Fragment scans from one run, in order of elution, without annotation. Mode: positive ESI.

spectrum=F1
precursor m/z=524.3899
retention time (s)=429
m_z:86.1010 | i:4
m_z:98.9884 | i:2
m_z:104.1107 | i:19
m_z:125.0045 | i:6
m_z:133.0920 | i:5
m_z:144.0856 | i:2
m_z:155.0162 | i:3
m_z:165.0950 | i:1
m_z:166.0702 | i:2
m_z:173.0283 | i:2
m_z:177.1214 | i:2
m_z:184.0799 | i:100
m_z:185.0842 | i:7
m_z:186.0856 | i:1
m_z:225.1420 | i:1
m_z:233.0858 | i:2
m_z:247.2174 | i:1
m_z:251.0889 | i:1
m_z:258.1197 | i:1
m_z:277.1007 | i:1
m_z:341.3184 | i:22
m_z:342.3190 | i:3
m_z:354.3077 | i:2
m_z:451.2460 | i:2
m_z:463.3236 | i:3
m_z:506.3830 | i:3
m_z:507.3934 | i:3
m_z:509.4260 | i:1
m_z:521.3269 | i:22
m_z:522.3290 | i:18
m_z:524.3886 | i:23

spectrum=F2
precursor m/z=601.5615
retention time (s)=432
m_z:85.1041 | i:4
m_z:95.0889 | i:4
m_z:97.1045 | i:6
m_z:111.1205 | i:5
m_z:121.1052 | i:5
m_z:123.1210 | i:4
m_z:125.1007 | i:8
m_z:129.0955 | i:6
m_z:135.1218 | i:9
m_z:139.1169 | i:14
m_z:143.1124 | i:6
m_z:149.1380 | i:12
m_z:153.1334 | i:15
m_z:157.1283 | i:6
m_z:163.1541 | i:10
m_z:167.1492 | i:12
m_z:171.1442 | i:8
m_z:177.1707 | i:7
m_z:181.1651 | i:12
m_z:185.1608 | i:8
m_z:191.1870 | i:7
m_z:195.1817 | i:10
m_z:199.1771 | i:7
m_z:209.1972 | i:7
m_z:213.1926 | i:8
m_z:227.2088 | i:6
m_z:233.0870 | i:16
m_z:247.2510 | i:45
m_z:248.2547 | i:9
m_z:265.2625 | i:76
m_z:266.2658 | i:13
m_z:283.2736 | i:100
m_z:284.2772 | i:18
m_z:381.1077 | i:19
m_z:382.1117 | i:4
m_z:479.1847 | i:13

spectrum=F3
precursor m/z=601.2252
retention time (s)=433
m_z:97.1053 | i:2
m_z:111.0842 | i:2
m_z:111.1207 | i:2
m_z:121.1052 | i:3
m_z:125.1009 | i:3
m_z:133.0908 | i:2
m_z:135.1216 | i:5
m_z:139.1169 | i:4
m_z:143.1110 | i:2
m_z:149.1379 | i:5
m_z:153.1331 | i:6
m_z:157.1284 | i:3
m_z:163.1542 | i:4
m_z:167.1493 | i:5
m_z:171.1446 | i:3
m_z:177.1707 | i:3
m_z:181.1644 | i:4
m_z:185.1602 | i:3
m_z:191.1874 | i:3
m_z:195.1808 | i:4
m_z:199.1768 | i:3
m_z:209.1983 | i:3
m_z:213.1920 | i:3
m_z:233.0875 | i:19
m_z:234.0898 | i:2
m_z:247.2512 | i:19
m_z:248.2552 | i:3
m_z:265.2625 | i:30
m_z:266.2655 | i:5
m_z:283.2735 | i:39
m_z:284.2774 | i:8
m_z:381.1080 | i:22
m_z:382.1117 | i:5
m_z:479.1841 | i:13
m_z:480.1903 | i:3
m_z:601.2261 | i:100

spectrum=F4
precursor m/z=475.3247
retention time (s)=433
m_z:85.1029 | i:3
m_z:89.0623 | i:7
m_z:95.0897 | i:3
m_z:105.0372 | i:3
m_z:112.0337 | i:5
m_z:131.0059 | i:3
m_z:133.0900 | i:4
m_z:154.0920 | i:3
m_z:177.1167 | i:4
m_z:217.1359 | i:6
m_z:223.0542 | i:3
m_z:233.0803 | i:2
m_z:267.0671 | i:3
m_z:285.0749 | i:2
m_z:285.1835 | i:3
m_z:303.1947 | i:8
m_z:318.2193 | i:3
m_z:322.2388 | i:7
m_z:322.7388 | i:3
m_z:325.1680 | i:2
m_z:328.1742 | i:3
m_z:328.6746 | i:3
m_z:357.2436 | i:3
m_z:359.2238 | i:5
m_z:377.2249 | i:3
m_z:450.2979 | i:4
m_z:450.8007 | i:2
m_z:472.3140 | i:33
m_z:472.8184 | i:21
m_z:473.3617 | i:36
m_z:473.8065 | i:3
m_z:475.3229 | i:100

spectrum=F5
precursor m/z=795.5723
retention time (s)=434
m_z:89.0634 | i:1
m_z:133.0912 | i:1
m_z:493.2631 | i:1
m_z:792.6232 | i:1
m_z:793.5662 | i:1
m_z:795.5714 | i:100

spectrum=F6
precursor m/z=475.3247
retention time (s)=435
m_z:85.1030 | i:3
m_z:89.0636 | i:5
m_z:102.0719 | i:2
m_z:105.0370 | i:4
m_z:124.0839 | i:2
m_z:133.0903 | i:8
m_z:144.0811 | i:2
m_z:177.1191 | i:5
m_z:196.0906 | i:2
m_z:221.1499 | i:2
m_z:233.0795 | i:2
m_z:251.0881 | i:2
m_z:277.1095 | i:2
m_z:285.1823 | i:2
m_z:303.1966 | i:2
m_z:318.2123 | i:2
m_z:333.1980 | i:2
m_z:375.2097 | i:1
m_z:375.2554 | i:2
m_z:377.2299 | i:2
m_z:449.1876 | i:2
m_z:472.3152 | i:29
m_z:472.8154 | i:15
m_z:473.2320 | i:1
m_z:473.3605 | i:78
m_z:475.3233 | i:100

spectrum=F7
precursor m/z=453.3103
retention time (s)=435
m_z:85.1035 | i:3
m_z:87.0460 | i:2
m_z:89.0632 | i:11
m_z:102.0719 | i:3
m_z:124.0855 | i:5
m_z:133.0895 | i:11
m_z:149.0631 | i:2
m_z:177.1177 | i:6
m_z:196.0941 | i:3
m_z:207.0644 | i:4
m_z:233.0788 | i:2
m_z:251.0897 | i:7
m_z:266.1817 | i:2
m_z:274.1870 | i:2
m_z:277.1073 | i:4
m_z:303.2040 | i:3
m_z:321.1288 | i:2
m_z:415.3359 | i:3
m_z:428.2851 | i:3
m_z:433.3466 | i:2
m_z:450.3006 | i:41
m_z:450.8031 | i:37
m_z:451.2734 | i:2
m_z:451.3128 | i:4
m_z:453.3091 | i:100

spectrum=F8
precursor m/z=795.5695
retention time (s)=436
m_z:133.0906 | i:1
m_z:793.5531 | i:1
m_z:795.5705 | i:100

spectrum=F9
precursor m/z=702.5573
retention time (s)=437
m_z:71.0880 | i:4
m_z:85.1036 | i:15
m_z:87.0470 | i:6
m_z:89.0622 | i:35
m_z:99.1199 | i:12
m_z:103.0416 | i:4
m_z:111.1202 | i:4
m_z:113.1367 | i:11
m_z:117.0934 | i:7
m_z:125.1365 | i:4
m_z:127.1524 | i:5
m_z:131.0749 | i:6
m_z:133.0895 | i:100
m_z:134.0938 | i:8
m_z:161.1244 | i:5
m_z:175.1013 | i:4
m_z:177.1176 | i:62
m_z:178.1200 | i:7
m_z:183.2167 | i:7
m_z:221.1460 | i:19
m_z:227.2442 | i:7
m_z:265.1751 | i:9
m_z:271.2744 | i:4
m_z:309.1979 | i:4
m_z:315.3000 | i:14
m_z:337.1196 | i:7
m_z:353.2281 | i:4
m_z:365.1468 | i:20
m_z:385.1974 | i:4
m_z:407.0679 | i:8
m_z:503.3223 | i:11
m_z:685.5282 | i:34
m_z:686.5340 | i:9
m_z:687.5466 | i:4
m_z:699.4454 | i:10
m_z:702.5572 | i:59

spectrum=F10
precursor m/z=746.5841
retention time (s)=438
m_z:71.0881 | i:4
m_z:85.1039 | i:5
m_z:87.0472 | i:10
m_z:89.0622 | i:43
m_z:90.0636 | i:3
m_z:99.1199 | i:6
m_z:111.1209 | i:5
m_z:113.1353 | i:9
m_z:117.0952 | i:10
m_z:127.1520 | i:6
m_z:131.0751 | i:7
m_z:133.0903 | i:100
m_z:134.0943 | i:9
m_z:141.1680 | i:3
m_z:161.1198 | i:4
m_z:175.1025 | i:4
m_z:177.1176 | i:43
m_z:178.1231 | i:4
m_z:183.2163 | i:15
m_z:221.1457 | i:11
m_z:227.2452 | i:6
m_z:265.1736 | i:8
m_z:271.2704 | i:11
m_z:283.1813 | i:3
m_z:315.2990 | i:14
m_z:316.3035 | i:4
m_z:327.2099 | i:3
m_z:337.1159 | i:4
m_z:547.3508 | i:8
m_z:548.3447 | i:3
m_z:729.5558 | i:22
m_z:730.5626 | i:11
m_z:731.5669 | i:3
m_z:743.4787 | i:11
m_z:744.4634 | i:5
m_z:746.5853 | i:61

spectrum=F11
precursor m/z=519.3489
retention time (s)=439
m_z:73.0303 | i:1
m_z:89.0622 | i:5
m_z:124.0845 | i:1
m_z:133.0890 | i:7
m_z:144.0792 | i:2
m_z:166.0972 | i:1
m_z:177.1181 | i:4
m_z:188.1101 | i:1
m_z:221.1464 | i:1
m_z:251.0878 | i:1
m_z:289.1700 | i:2
m_z:333.1956 | i:3
m_z:375.2116 | i:1
m_z:419.2420 | i:1
m_z:463.2678 | i:1
m_z:494.3201 | i:1
m_z:494.8336 | i:1
m_z:516.3378 | i:16
m_z:516.8433 | i:8
m_z:517.3423 | i:7
m_z:517.3846 | i:14
m_z:519.3492 | i:100

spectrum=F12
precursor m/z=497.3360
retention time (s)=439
m_z:85.1031 | i:1
m_z:89.0620 | i:5
m_z:103.0410 | i:2
m_z:105.0365 | i:1
m_z:124.0847 | i:2
m_z:133.0909 | i:10
m_z:144.0809 | i:3
m_z:177.1153 | i:5
m_z:188.1090 | i:1
m_z:207.0589 | i:1
m_z:251.0906 | i:2
m_z:277.1070 | i:1
m_z:289.1703 | i:2
m_z:333.1943 | i:2
m_z:415.2004 | i:1
m_z:433.2036 | i:1
m_z:443.3488 | i:2
m_z:472.3179 | i:2
m_z:494.3274 | i:17
m_z:494.8281 | i:16
m_z:495.3330 | i:5
m_z:495.8293 | i:1
m_z:497.3359 | i:100

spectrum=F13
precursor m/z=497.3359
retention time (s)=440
m_z:85.1025 | i:2
m_z:89.0627 | i:9
m_z:102.0706 | i:2
m_z:133.0897 | i:9
m_z:144.0817 | i:3
m_z:177.1178 | i:4
m_z:207.0582 | i:1
m_z:221.1452 | i:1
m_z:233.0778 | i:1
m_z:251.0896 | i:2
m_z:259.0973 | i:1
m_z:277.1007 | i:2
m_z:277.2250 | i:1
m_z:289.1692 | i:2
m_z:295.2302 | i:1
m_z:333.1962 | i:2
m_z:340.2310 | i:1
m_z:375.2117 | i:1
m_z:443.3488 | i:2
m_z:472.8169 | i:1
m_z:494.3259 | i:18
m_z:494.8286 | i:15
m_z:495.3237 | i:6
m_z:497.3356 | i:100

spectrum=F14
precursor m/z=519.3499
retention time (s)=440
m_z:89.0627 | i:6
m_z:102.0705 | i:1
m_z:133.0898 | i:8
m_z:144.0824 | i:2
m_z:166.0958 | i:2
m_z:177.1175 | i:3
m_z:262.1342 | i:1
m_z:277.1031 | i:1
m_z:289.1710 | i:2
m_z:333.1987 | i:2
m_z:516.3382 | i:12
m_z:516.8437 | i:11
m_z:517.3867 | i:100
m_z:517.8442 | i:2
m_z:519.3486 | i:94

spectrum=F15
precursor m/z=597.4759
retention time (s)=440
m_z:71.0885 | i:9
m_z:85.1036 | i:13
m_z:87.0453 | i:4
m_z:89.0623 | i:65
m_z:115.1148 | i:12
m_z:117.0938 | i:8
m_z:127.1513 | i:6
m_z:133.0905 | i:100
m_z:134.0945 | i:5
m_z:135.1038 | i:5
m_z:144.0807 | i:9
m_z:161.1176 | i:4
m_z:163.0839 | i:6
m_z:173.1569 | i:14
m_z:177.1172 | i:39
m_z:183.2167 | i:7
m_z:221.1474 | i:11
m_z:271.2705 | i:6
m_z:282.0815 | i:4
m_z:299.2661 | i:10
m_z:371.2417 | i:5
m_z:407.0690 | i:4
m_z:415.2670 | i:7
m_z:595.3741 | i:10

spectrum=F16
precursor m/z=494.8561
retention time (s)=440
m_z:85.1023 | i:14
m_z:89.0620 | i:94
m_z:102.0693 | i:12
m_z:111.1207 | i:13
m_z:133.0905 | i:100
m_z:134.0952 | i:14
m_z:144.0800 | i:36
m_z:166.0942 | i:16
m_z:177.1175 | i:49
m_z:221.1491 | i:15
m_z:251.0881 | i:26
m_z:277.1063 | i:12
m_z:289.1718 | i:16
m_z:333.1956 | i:41
m_z:340.2256 | i:13
m_z:355.2254 | i:28
m_z:373.2378 | i:22
m_z:377.2273 | i:15
m_z:472.3149 | i:13
m_z:472.8091 | i:13
m_z:492.3131 | i:12
m_z:493.3393 | i:19

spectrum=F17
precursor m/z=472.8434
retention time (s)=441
m_z:85.1031 | i:21
m_z:89.0630 | i:100
m_z:102.0724 | i:21
m_z:124.0849 | i:15
m_z:133.0904 | i:100
m_z:166.0952 | i:23
m_z:177.1163 | i:47
m_z:178.1188 | i:16
m_z:207.0600 | i:33
m_z:221.1489 | i:27
m_z:227.1092 | i:14
m_z:251.0877 | i:35
m_z:277.1032 | i:28
m_z:289.1715 | i:19
m_z:318.2131 | i:22
m_z:321.1357 | i:17
m_z:326.1718 | i:15
m_z:331.1843 | i:18
m_z:333.1992 | i:41
m_z:355.2315 | i:25
m_z:373.2470 | i:35
m_z:375.2076 | i:17
m_z:450.2974 | i:28
m_z:450.8006 | i:19

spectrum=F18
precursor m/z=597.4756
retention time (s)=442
m_z:71.0887 | i:5
m_z:83.0880 | i:4
m_z:85.1036 | i:7
m_z:89.0616 | i:37
m_z:90.0661 | i:4
m_z:97.1073 | i:5
m_z:99.1196 | i:4
m_z:117.0942 | i:3
m_z:123.1207 | i:7
m_z:125.1372 | i:4
m_z:127.1531 | i:4
m_z:133.0905 | i:62
m_z:134.0956 | i:5
m_z:141.1317 | i:27
m_z:144.0825 | i:4
m_z:173.1548 | i:5
m_z:177.1181 | i:22
m_z:183.2160 | i:7
m_z:221.1458 | i:5
m_z:239.1583 | i:3
m_z:245.2328 | i:9
m_z:253.2621 | i:9
m_z:254.2628 | i:4
m_z:263.2450 | i:9
m_z:281.2543 | i:10
m_z:282.2634 | i:5
m_z:297.2504 | i:6
m_z:299.2676 | i:100
m_z:300.2732 | i:19
m_z:301.2755 | i:3
m_z:321.2487 | i:4
m_z:355.2241 | i:3
m_z:373.2345 | i:6
m_z:594.3889 | i:3
m_z:595.2675 | i:4
m_z:595.3823 | i:11

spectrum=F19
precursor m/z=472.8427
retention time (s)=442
m_z:73.0331 | i:28
m_z:80.0571 | i:23
m_z:85.1024 | i:30
m_z:89.0627 | i:89
m_z:105.0368 | i:49
m_z:117.0945 | i:20
m_z:133.0900 | i:85
m_z:144.0794 | i:23
m_z:149.0646 | i:35
m_z:177.1203 | i:61
m_z:207.0611 | i:22
m_z:233.0763 | i:24
m_z:289.1722 | i:28
m_z:318.2081 | i:23
m_z:321.1316 | i:20
m_z:326.1742 | i:42
m_z:333.2015 | i:35
m_z:355.2268 | i:100
m_z:373.2396 | i:66
m_z:375.2075 | i:22
m_z:450.7964 | i:21
m_z:470.3027 | i:20
m_z:471.3372 | i:32

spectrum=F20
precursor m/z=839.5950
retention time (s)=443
m_z:89.0621 | i:1
m_z:133.0894 | i:1
m_z:177.1172 | i:1
m_z:501.2744 | i:1
m_z:835.6456 | i:1
m_z:836.6452 | i:1
m_z:839.5955 | i:100

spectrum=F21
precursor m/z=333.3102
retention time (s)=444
m_z:85.1030 | i:8
m_z:89.0616 | i:3
m_z:91.0569 | i:8
m_z:105.0364 | i:24
m_z:149.0647 | i:100
m_z:150.0666 | i:9
m_z:160.9937 | i:4
m_z:197.0195 | i:5
m_z:215.0274 | i:7
m_z:240.2761 | i:9

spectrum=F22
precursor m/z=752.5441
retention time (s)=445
m_z:751.5401 | i:100
m_z:752.5435 | i:38

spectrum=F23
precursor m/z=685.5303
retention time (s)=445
m_z:71.0892 | i:5
m_z:85.1037 | i:10
m_z:87.0466 | i:5
m_z:89.0622 | i:77
m_z:99.1184 | i:4
m_z:111.1186 | i:4
m_z:113.1363 | i:8
m_z:117.0924 | i:10
m_z:127.1496 | i:10
m_z:131.0757 | i:8
m_z:133.0903 | i:100
m_z:134.0950 | i:10
m_z:135.0867 | i:3
m_z:175.1016 | i:5
m_z:177.1170 | i:45
m_z:183.2167 | i:10
m_z:221.1460 | i:11
m_z:271.2705 | i:7
m_z:283.1776 | i:5
m_z:315.3056 | i:6
m_z:337.1258 | i:3
m_z:355.2273 | i:6
m_z:355.2907 | i:7
m_z:365.1416 | i:4
m_z:368.1566 | i:4
m_z:369.2376 | i:5
m_z:371.2035 | i:5
m_z:373.2134 | i:6
m_z:459.2966 | i:4
m_z:503.3218 | i:3
m_z:619.4631 | i:5
m_z:636.4276 | i:5
m_z:651.3333 | i:6
m_z:682.4561 | i:8
m_z:683.4371 | i:7
m_z:683.9265 | i:4

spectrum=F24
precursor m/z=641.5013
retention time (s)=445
m_z:85.1034 | i:1
m_z:89.0627 | i:8
m_z:133.0896 | i:12
m_z:134.0934 | i:1
m_z:177.1184 | i:5
m_z:183.2163 | i:2
m_z:221.1460 | i:1
m_z:269.1412 | i:1
m_z:271.2706 | i:1
m_z:325.1540 | i:2
m_z:325.2083 | i:100
m_z:326.2119 | i:19
m_z:327.2131 | i:2
m_z:337.1151 | i:73
m_z:338.1184 | i:18
m_z:339.1191 | i:1
m_z:355.2261 | i:2
m_z:373.2444 | i:1
m_z:639.4337 | i:2

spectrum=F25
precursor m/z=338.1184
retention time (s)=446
m_z:105.0355 | i:27
m_z:145.0222 | i:19
m_z:149.0656 | i:13
m_z:161.0707 | i:30
m_z:163.0313 | i:28
m_z:181.0432 | i:26
m_z:183.0842 | i:32
m_z:189.0494 | i:19
m_z:207.0609 | i:58
m_z:215.0303 | i:28
m_z:233.0779 | i:43
m_z:249.1301 | i:15
m_z:251.0881 | i:100
m_z:277.1059 | i:63
m_z:280.2772 | i:17
m_z:298.2833 | i:45
m_z:301.2173 | i:15
m_z:309.1844 | i:20
m_z:318.2149 | i:52
m_z:321.1281 | i:23
m_z:338.1175 | i:97

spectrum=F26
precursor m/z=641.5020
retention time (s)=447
m_z:85.1052 | i:1
m_z:87.0470 | i:1
m_z:89.0624 | i:8
m_z:99.1198 | i:1
m_z:127.1518 | i:1
m_z:133.0895 | i:13
m_z:134.0915 | i:1
m_z:177.1176 | i:5
m_z:183.2151 | i:3
m_z:221.1457 | i:2
m_z:325.2088 | i:100
m_z:326.2121 | i:17
m_z:327.2149 | i:3
m_z:337.1153 | i:68
m_z:338.1187 | i:14
m_z:339.1227 | i:2
m_z:355.2237 | i:1
m_z:459.2963 | i:1
m_z:638.4332 | i:1
m_z:639.4211 | i:1

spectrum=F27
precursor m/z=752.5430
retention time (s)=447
m_z:445.2466 | i:1
m_z:752.5447 | i:100

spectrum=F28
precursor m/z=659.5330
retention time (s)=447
m_z:71.0883 | i:6
m_z:85.1043 | i:10
m_z:87.0464 | i:4
m_z:89.0621 | i:39
m_z:99.1195 | i:3
m_z:113.1365 | i:6
m_z:117.0938 | i:4
m_z:127.1520 | i:7
m_z:131.0750 | i:5
m_z:133.0900 | i:100
m_z:134.0924 | i:9
m_z:141.1671 | i:3
m_z:161.1258 | i:3
m_z:175.1022 | i:3
m_z:177.1171 | i:44
m_z:178.1197 | i:4
m_z:183.2173 | i:16
m_z:184.2187 | i:4
m_z:221.1456 | i:11
m_z:227.2440 | i:6
m_z:265.1741 | i:6
m_z:271.2741 | i:7
m_z:309.1988 | i:3
m_z:315.3005 | i:9
m_z:316.3014 | i:3
m_z:337.1150 | i:3
m_z:353.2318 | i:3
m_z:355.2934 | i:7
m_z:371.2393 | i:3
m_z:397.2526 | i:3
m_z:459.2934 | i:10
m_z:460.2961 | i:4
m_z:641.5024 | i:25
m_z:642.5099 | i:10
m_z:657.4249 | i:3
m_z:659.5309 | i:14

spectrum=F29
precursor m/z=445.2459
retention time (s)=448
m_z:159.0239 | i:1
m_z:177.0339 | i:3
m_z:179.0737 | i:13
m_z:180.0777 | i:1
m_z:197.0846 | i:1
m_z:231.0466 | i:1
m_z:259.0429 | i:11
m_z:260.0451 | i:1
m_z:277.0539 | i:2
m_z:287.1110 | i:3
m_z:289.1262 | i:1
m_z:315.1069 | i:14
m_z:316.1093 | i:2
m_z:333.1172 | i:10
m_z:334.1209 | i:1
m_z:343.1760 | i:4
m_z:345.1897 | i:1
m_z:371.1704 | i:3
m_z:389.1819 | i:19
m_z:390.1858 | i:3
m_z:443.3476 | i:100
m_z:445.2461 | i:49

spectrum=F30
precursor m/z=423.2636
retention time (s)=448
m_z:134.9881 | i:9
m_z:152.9994 | i:43
m_z:154.0027 | i:1
m_z:162.9843 | i:30
m_z:163.9862 | i:1
m_z:171.0104 | i:1
m_z:180.9954 | i:100
m_z:181.9986 | i:4
m_z:182.9994 | i:1
m_z:199.0064 | i:17
m_z:237.0594 | i:4
m_z:255.0700 | i:2
m_z:311.1363 | i:1

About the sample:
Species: Homo sapiens
Instrument: maXis
Preparation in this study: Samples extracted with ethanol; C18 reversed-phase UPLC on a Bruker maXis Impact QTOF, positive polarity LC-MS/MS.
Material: feces
Method: C18 RP-UPLC maXis Impact positive mode
Clinical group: healthy late preterm infant
